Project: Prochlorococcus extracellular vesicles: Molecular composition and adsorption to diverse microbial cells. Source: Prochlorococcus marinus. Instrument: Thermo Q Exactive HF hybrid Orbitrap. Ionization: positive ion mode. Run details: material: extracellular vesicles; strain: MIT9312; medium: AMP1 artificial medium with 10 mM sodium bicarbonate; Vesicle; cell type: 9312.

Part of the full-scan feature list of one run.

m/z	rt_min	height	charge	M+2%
260.997	13.06	5.0e5	1	32
242.999	13.06	3.7e5	1	16
348.977	13.06	2.2e5	1	25
201.973	13.06	1.8e5	-	-
276.975	13.06	1.8e5	-	-
362.945	13.06	1.1e5	-	-
303.921	13.06	1.1e5	-	-
217.950	13.06	9.1e4	-	-
356.941	13.06	7.9e4	-	-
320.964	13.06	5.3e4	-	-
458.889	13.06	5.1e4	-	-
406.935	13.06	4.5e4	-	-
442.912	13.08	1.2e5	-	-
297.916	13.08	6.5e4	-	-
279.983	13.08	6.5e4	-	-
323.967	13.08	4.8e4	-	-
504.900	13.08	4.7e4	-	-
619.808	13.08	4.7e4	-	-
280.984	13.09	7.5e4	-	-
540.876	13.09	7.0e4	1	-
578.794	13.09	5.9e4	-	-
312.041	13.11	5.9e5	-	-
499.863	13.11	2.4e5	1	33
88.087	13.11	1.6e5	-	-
597.826	13.11	1.3e5	1	34
401.899	13.11	8.9e4	-	-
515.839	13.11	7.9e4	-	-
142.119	13.11	7.5e4	-	-
400.931	13.11	6.2e4	-	-
439.883	13.11	5.4e4	-	-
698.746	13.11	5.2e4	-	-
360.950	13.11	5.1e4	-	-
285.030	13.11	5.0e4	-	-
296.046	13.11	4.8e4	-	-
324.963	13.11	4.3e4	-	-
157.108	13.13	2.5e5	-	-
572.789	13.13	7.7e4	-	-
796.711	13.13	5.0e4	-	-
768.734	13.13	4.9e4	-	-
790.710	13.13	4.6e4	-	-
474.824	13.13	4.4e4	-	-
85.051	13.13	4.3e4	-	-
556.812	13.14	2.5e5	1	30
774.732	13.14	8.3e4	1	51
353.936	13.16	1.0e5	-	-
676.770	13.16	9.0e4	-	-
141.085	13.16	6.0e4	-	-
754.753	13.16	4.8e4	-	-
225.196	13.16	4.2e4	-	-
654.786	13.17	9.5e4	-	-
478.822	13.17	7.4e4	-	-
670.764	13.17	4.5e4	-	-
144.982	13.19	5.1e5	-	-
458.850	13.19	1.8e5	-	-
117.085	13.19	7.4e4	-	-
169.108	13.19	5.1e4	-	-
576.786	13.19	4.4e4	-	-
395.892	13.20	1.0e5	-	-
144.113	13.20	8.7e4	-	-
519.836	13.20	5.7e4	-	-
228.207	13.22	4.5e4	-	-
164.930	13.23	7.8e4	-	-
313.996	13.23	7.0e4	-	-
167.154	13.23	5.7e4	-	-
146.980	13.25	2.4e5	-	-
270.279	13.25	2.4e5	-	-
554.817	13.25	1.9e5	-	-
272.970	13.25	4.7e4	-	-
355.934	13.25	4.5e4	-	-
415.211	13.25	4.4e4	-	-
475.937	13.27	5.2e4	-	-
399.890	13.28	1.6e5	-	-
183.975	13.28	1.3e5	-	-
219.187	13.28	1.2e5	-	-
460.824	13.28	7.3e4	-	-
128.071	13.28	4.7e4	-	-
102.075	13.28	4.6e4	-	-
438.842	13.30	2.9e5	-	-
164.128	13.30	1.4e5	-	-
142.948	13.33	2.0e5	-	-
452.843	13.35	1.1e5	-	-
242.000	13.35	6.9e4	-	-
513.844	13.35	5.1e4	-	-
473.958	13.37	7.7e4	-	-
251.991	13.37	6.4e4	-	-
656.765	13.38	1.3e5	-	-
396.861	13.38	4.7e4	-	-
438.379	13.38	4.7e4	-	-
774.721	13.38	4.4e4	-	-
456.841	13.41	3.1e5	-	-
223.977	13.41	9.1e4	-	-
527.995	13.41	5.6e4	-	-
457.841	13.46	7.0e4	-	-
124.076	13.46	4.5e4	-	-
275.934	13.48	2.4e5	-	-
94.547	13.48	7.8e4	-	-
240.925	13.49	5.0e4	-	-
87.092	13.53	2.1e5	-	-
153.113	13.53	5.1e4	-	-
292.014	13.56	5.5e5	-	-
416.860	13.56	5.1e5	1	-
336.894	13.56	4.2e5	-	-
497.867	13.56	2.2e5	-	-
527.159	13.56	1.6e5	-	-
353.921	13.56	1.3e5	-	-
558.789	13.56	7.9e4	-	-
612.837	13.56	5.1e4	-	-
433.887	13.58	2.5e5	-	-
723.099	13.58	1.0e5	-	-
319.989	13.58	4.8e4	-	-
225.196	13.58	4.3e4	-	-
241.003	13.58	4.2e4	-	-
101.091	13.59	7.5e4	-	-
212.164	13.59	5.1e4	-	-
306.030	13.61	6.0e4	-	-
625.122	13.61	5.1e4	-	-
158.154	13.63	1.1e5	-	-
358.876	13.63	7.1e4	-	-
487.166	13.63	5.8e4	-	-
189.113	13.63	5.5e4	-	-
382.866	13.63	4.8e4	-	-
724.101	13.63	4.3e4	-	-
268.014	13.64	3.3e5	-	-
447.347	13.64	4.2e4	-	-
603.153	13.66	8.9e4	-	-
91.055	13.66	8.1e4	-	-
523.207	13.67	2.0e5	1	-
262.907	13.67	9.5e4	-	-
325.113	13.67	6.9e4	-	-
576.786	13.72	4.4e4	-	-
121.076	13.72	4.2e4	-	-
536.807	13.74	7.3e4	-	-
612.837	13.74	5.9e4	-	-
183.124	13.74	5.2e4	-	-
171.124	13.75	6.1e4	-	-
119.082	13.77	5.2e5	-	-
228.020	13.77	4.2e4	-	-
610.184	13.79	6.2e4	-	-
621.784	13.79	4.3e4	-	-
332.885	13.80	1.0e5	-	-
776.709	13.82	6.0e4	-	-
190.957	13.85	4.2e4	-	-
634.783	13.87	1.5e5	-	-
338.342	13.89	2.2e5	-	-
656.755	13.89	9.2e4	-	-
156.138	13.90	8.2e4	-	-
400.930	13.90	4.8e4	-	-
241.155	13.90	4.3e4	-	-
126.077	13.92	7.1e4	-	-
271.282	13.93	5.3e4	-	-
140.067	13.95	4.6e4	-	-
588.868	13.97	7.6e4	-	-
531.864	14.00	4.7e4	-	-
626.816	14.01	9.9e4	-	-
218.943	14.01	8.2e4	-	-
84.058	14.01	4.3e4	-	-
632.817	14.08	7.7e4	-	-
697.796	14.08	4.8e4	-	-
161.993	14.09	6.2e4	-	-
622.912	14.09	4.5e4	-	-
311.964	14.11	1.9e5	-	-
328.982	14.11	1.6e5	-	-
379.905	14.11	1.5e5	-	-
431.891	14.11	9.9e4	-	-
426.958	14.11	7.7e4	-	-
374.942	14.11	7.6e4	-	-
259.948	14.11	7.5e4	-	-
316.897	14.11	7.5e4	-	-
260.002	14.11	6.6e4	-	-
256.928	14.11	6.3e4	-	-
120.966	14.11	5.4e4	-	-
638.843	14.11	4.3e4	-	-
244.024	14.13	4.7e5	-	-
359.921	14.13	1.7e5	-	-
316.951	14.13	1.6e5	-	-
436.854	14.13	1.3e5	-	-
170.140	14.13	7.8e4	-	-
231.005	14.13	7.0e4	-	-
128.954	14.14	1.2e5	-	-
246.021	14.14	6.6e4	-	-
524.936	14.14	6.0e4	-	-
183.965	14.14	4.8e4	-	-
133.028	14.14	4.5e4	-	-
213.988	14.16	1.4e5	-	-
678.737	14.17	4.7e4	-	-
189.113	14.17	4.6e4	-	-
458.837	14.19	8.3e4	-	-
208.133	14.19	5.8e4	-	-
333.934	14.19	4.4e4	-	-
293.002	14.19	4.4e4	-	-
169.046	14.19	4.3e4	-	-
94.546	14.20	1.8e5	-	-
632.806	14.20	6.1e4	-	-
361.936	14.25	7.0e4	-	-
115.060	14.25	6.2e4	-	-
512.861	14.27	6.3e5	1	-
98.985	14.27	6.0e5	-	-
102.128	14.27	4.8e5	-	-
610.837	14.27	3.1e5	-	-
294.938	14.27	2.0e5	-	-
